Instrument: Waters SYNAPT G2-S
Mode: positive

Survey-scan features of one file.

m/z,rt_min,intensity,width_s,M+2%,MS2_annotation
305.172,6.47,5.5e3,16,-,
191.106,6.47,3.5e3,63,-,
247.169,6.47,3.4e3,30,-,
835.594,6.47,3.4e3,25,-,
135.081,6.47,3.3e3,21,-,
451.193,6.47,3.0e3,33,-,
834.282,6.47,3.0e3,35,-,
217.159,6.47,3.0e3,42,-,
128.063,6.47,2.5e3,63,-,
352.151,6.47,2.1e3,33,-,
274.144,6.55,6.5e4,17,-,
153.128,6.55,5.0e4,21,-,
135.117,6.55,3.2e4,17,-,
303.236,6.55,2.7e4,14,-,
414.300,6.55,1.8e4,17,-,
360.274,6.55,8.9e3,30,-,
648.334,6.55,8.0e3,34,-,
323.183,6.55,5.2e3,17,-,
413.177,6.55,5.1e3,43,-,
307.188,6.55,4.2e3,71,-,
143.087,6.55,3.4e3,43,-,
118.066,6.55,2.6e3,64,-,
312.217,6.61,4.1e5,17,-,
293.172,6.61,2.3e4,17,-,
391.208,6.61,8.2e3,17,-,
291.156,6.61,6.9e3,26,-,
371.258,6.61,6.8e3,33,-,
334.201,6.61,3.0e3,17,-,
309.167,6.61,2.8e3,72,-,
337.162,6.61,2.7e3,30,-,
163.112,6.61,2.7e3,33,-,
358.201,6.61,2.7e3,34,-,
437.176,6.61,2.5e3,46,-,
314.233,6.69,3.2e5,17,-,
356.243,6.69,1.1e5,12,-,
204.087,6.69,4.3e4,14,-,
402.284,6.69,1.1e4,21,-,
607.307,6.69,8.6e3,24,-,
351.214,6.69,6.6e3,30,-,
326.232,6.69,4.5e3,29,-,
201.127,6.69,4.3e3,30,-,
147.117,6.69,3.7e3,59,-,
193.122,6.69,3.2e3,38,-,
163.149,6.69,3.1e3,46,-,
339.178,6.69,2.4e3,47,-,
259.132,6.69,2.1e3,67,-,
330.100,6.75,1.5e6,17,29,
347.221,6.75,5.3e4,33,-,
355.263,6.75,3.0e4,17,-,
138.055,6.75,3.0e4,14,-,
193.053,6.75,2.2e4,21,-,
295.188,6.75,2.1e4,17,-,
373.273,6.75,1.9e4,17,-,
299.199,6.75,1.7e4,14,-,
459.220,6.75,1.4e4,21,-,
295.151,6.75,1.2e4,17,-,
373.198,6.75,9.2e3,12,-,
616.344,6.75,8.2e3,21,-,
126.055,6.75,7.9e3,21,-,
444.272,6.75,5.0e3,29,-,
446.288,6.75,5.0e3,21,-,
353.193,6.75,3.4e3,33,-,
267.122,6.75,2.9e3,26,-,
151.076,6.75,2.7e3,21,-,
149.133,6.75,2.7e3,29,-,
175.112,6.75,2.3e3,63,-,
358.259,6.84,5.6e5,17,-,
219.175,6.84,5.4e4,21,-,
412.284,6.84,3.9e4,12,-,
357.278,6.84,2.1e4,16,-,
591.313,6.84,1.8e4,21,-,
561.340,6.84,1.5e4,24,-,
321.167,6.84,7.8e3,21,-,
257.115,6.84,4.9e3,34,-,
203.143,6.84,4.7e3,16,-,
217.123,6.84,4.6e3,29,-,
384.274,6.84,3.7e3,38,-,
221.154,6.84,3.3e3,100,-,
201.164,6.84,3.3e3,21,-,
183.118,6.84,2.9e3,34,-,
393.224,6.84,2.4e3,62,-,
245.154,6.84,2.2e3,71,-,
281.172,6.90,3.0e5,17,-,
274.144,6.90,2.6e4,12,-,
353.229,6.90,1.9e4,12,-,
441.209,6.90,1.9e4,17,-,
257.226,6.90,1.8e4,21,-,
223.169,6.90,1.6e4,26,-,
161.133,6.90,1.2e4,17,-,
303.154,6.90,1.1e4,17,-,
205.159,6.90,9.7e3,17,-,
235.131,6.90,7.6e3,17,-,
439.193,6.90,7.3e3,17,-,
391.208,6.90,7.3e3,17,-,
349.199,6.90,5.5e3,17,-,
187.148,6.90,5.3e3,17,-,
354.134,6.90,3.7e3,38,-,
119.086,6.90,3.7e3,64,-,
325.199,6.90,3.6e3,17,-,
419.240,6.90,2.8e3,21,-,
333.205,6.90,2.3e3,58,-,
300.159,6.96,2.5e4,21,-,
261.110,6.96,2.3e4,12,-,
209.117,6.96,1.9e4,12,-,
322.141,6.96,1.6e4,12,-,
415.194,6.96,9.5e3,26,-,
651.369,6.96,5.9e3,24,-,
319.187,6.96,4.1e3,16,-,
405.262,6.96,3.8e3,33,-,
375.214,6.96,2.5e3,59,-,
310.141,7.04,1.8e5,21,-,
467.151,7.04,5.8e4,12,-,
255.211,7.04,3.6e4,17,-,
341.248,7.04,3.1e4,25,-,
378.261,7.04,2.7e4,17,-,
203.070,7.04,2.6e4,17,-,
273.221,7.04,9.0e3,34,-,
437.213,7.04,8.9e3,17,-,
251.127,7.04,8.6e3,12,-,
215.179,7.04,3.3e3,17,-,
325.161,7.04,2.7e3,21,-,
317.137,7.04,2.4e3,38,-,
319.152,7.04,2.3e3,55,-,
199.148,7.04,2.3e3,38,-,
314.172,7.10,1.3e5,12,-,
353.247,7.10,3.4e4,29,-,
429.260,7.10,3.0e4,33,-,
371.257,7.10,1.4e4,25,-,
384.214,7.10,4.7e3,29,-,
414.299,7.18,8.8e4,17,-,
405.151,7.18,2.0e4,17,-,
380.277,7.18,2.0e4,20,-,
339.268,7.18,4.4e3,17,-,
377.228,7.18,4.3e3,38,-,
249.147,7.18,3.8e3,25,-,
382.259,7.18,3.8e3,22,-,
448.305,7.24,5.3e5,25,-,C26H42NO5+
342.263,7.24,8.8e4,17,-,
355.262,7.24,4.5e4,17,-,
261.146,7.24,2.1e4,17,-,
373.273,7.24,1.9e4,17,-,
443.224,7.24,1.9e4,25,-,
239.164,7.24,5.1e3,20,-,
267.193,7.24,3.2e3,34,-,
195.138,7.24,2.6e3,71,-,
591.313,7.32,1.1e4,20,-,
231.138,7.32,5.9e3,29,-,
369.242,7.32,4.3e3,42,-,
401.228,7.32,3.0e3,16,-,
175.148,7.32,2.4e3,96,-,
359.219,7.38,6.4e4,17,-,
361.233,7.38,4.3e3,17,-,
301.216,7.38,4.2e3,17,-,
289.178,7.38,4.1e3,20,-,
336.157,7.44,1.9e4,12,-,
319.190,7.44,8.1e3,20,-,
301.178,7.44,7.8e3,20,-,
419.203,7.44,4.4e3,15,-,
203.180,7.44,3.2e3,15,-,
207.174,7.44,3.0e3,24,-,
261.183,7.44,3.0e3,32,-,
416.315,7.52,2.0e4,20,-,
345.239,7.52,1.2e4,17,-,
237.149,7.52,9.2e3,17,-,C14H21O3+
309.203,7.52,6.3e3,17,-,
263.163,7.52,5.0e3,49,-,
331.188,7.52,2.5e3,17,-,
277.177,7.52,2.1e3,91,-,
275.162,7.58,2.8e4,17,-,
235.169,7.58,5.7e3,17,-,
323.183,7.58,2.9e3,24,-,
297.144,7.58,2.8e3,37,-,
493.276,7.58,2.7e3,17,-,
537.302,7.58,2.3e3,17,-,
357.279,7.66,5.0e4,20,-,
387.250,7.66,1.1e4,21,-,
335.219,7.66,1.1e4,17,-,
329.172,7.66,9.3e3,17,-,
357.203,7.66,6.4e3,21,-,
299.200,7.66,3.8e3,25,-,
449.251,7.66,3.7e3,25,-,
311.219,7.66,2.8e3,28,-,
361.234,7.72,3.9e3,17,-,
350.254,7.72,2.7e3,33,-,
413.265,7.79,1.2e4,15,-,
355.263,7.79,7.5e3,17,-,
189.164,7.79,3.7e3,15,-,
287.160,7.79,3.4e3,15,-,
316.321,7.85,4.8e4,16,-,
312.089,7.85,4.1e3,20,-,
207.175,7.85,2.9e3,20,-,
347.256,7.91,1.3e4,15,-,
337.235,7.99,8.0e3,16,-,
307.188,8.13,6.1e3,16,-,
289.176,8.13,3.3e3,20,-,
359.240,8.18,3.9e4,12,-,
332.331,8.18,8.8e3,12,-,
139.988,8.18,3.8e3,142,-,
375.215,8.18,2.5e3,16,-,
339.251,8.26,9.0e3,15,-,
